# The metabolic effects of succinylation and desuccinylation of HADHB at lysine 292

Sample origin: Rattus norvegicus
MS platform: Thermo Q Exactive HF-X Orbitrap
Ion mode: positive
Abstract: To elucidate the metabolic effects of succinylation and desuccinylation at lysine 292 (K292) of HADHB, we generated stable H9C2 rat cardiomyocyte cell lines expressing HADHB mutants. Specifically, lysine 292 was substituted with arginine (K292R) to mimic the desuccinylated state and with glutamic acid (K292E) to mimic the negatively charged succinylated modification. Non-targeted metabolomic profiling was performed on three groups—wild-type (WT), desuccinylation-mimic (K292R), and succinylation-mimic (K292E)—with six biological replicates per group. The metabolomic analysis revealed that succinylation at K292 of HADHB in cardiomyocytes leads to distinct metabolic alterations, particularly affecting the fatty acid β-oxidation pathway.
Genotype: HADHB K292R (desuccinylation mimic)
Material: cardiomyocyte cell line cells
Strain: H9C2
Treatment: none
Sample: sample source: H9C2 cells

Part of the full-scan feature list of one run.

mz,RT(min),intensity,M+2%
277.1495,1.84,1.9e6,-
124.0394,1.84,1.2e6,-
237.0866,1.84,1.2e6,-
211.1074,1.84,9.8e5,-
348.0705,1.84,8.9e5,-
187.0372,1.84,7.7e5,-
328.1381,1.86,2.1e6,-
460.5775,1.86,1.3e6,-
171.1009,1.86,1.2e6,-
286.5064,1.86,1.1e6,-
169.9770,1.86,1.0e6,-
206.0404,1.86,9.7e5,-
101.0714,1.86,9.4e5,-
269.1068,1.86,9.3e5,-
155.0702,1.86,8.3e5,-
95.0444,1.86,7.4e5,-
177.1021,1.87,2.0e6,-
310.8547,1.87,1.6e6,-
212.7848,1.87,1.4e6,-
127.0502,1.87,1.2e6,-
497.2576,1.87,1.1e6,-
120.9663,1.87,9.7e5,-
251.0471,1.87,9.3e5,-
135.1172,1.87,8.6e5,-
252.1542,1.87,8.6e5,-
141.9835,1.87,8.3e5,-
245.0772,1.87,7.9e5,-
317.1153,1.87,7.4e5,-
212.1183,1.88,8.1e6,-
317.6749,1.88,1.8e6,-
99.5317,1.88,1.3e6,-
310.1290,1.88,9.4e5,-
167.0558,1.88,7.8e5,-
271.6674,1.89,4.7e6,-
304.1830,1.89,3.8e6,-
265.1534,1.89,1.7e6,-
180.1177,1.89,1.1e6,-
239.0904,1.91,1.1e6,-
383.9786,1.92,1.4e6,-
384.2284,1.92,1.0e6,-
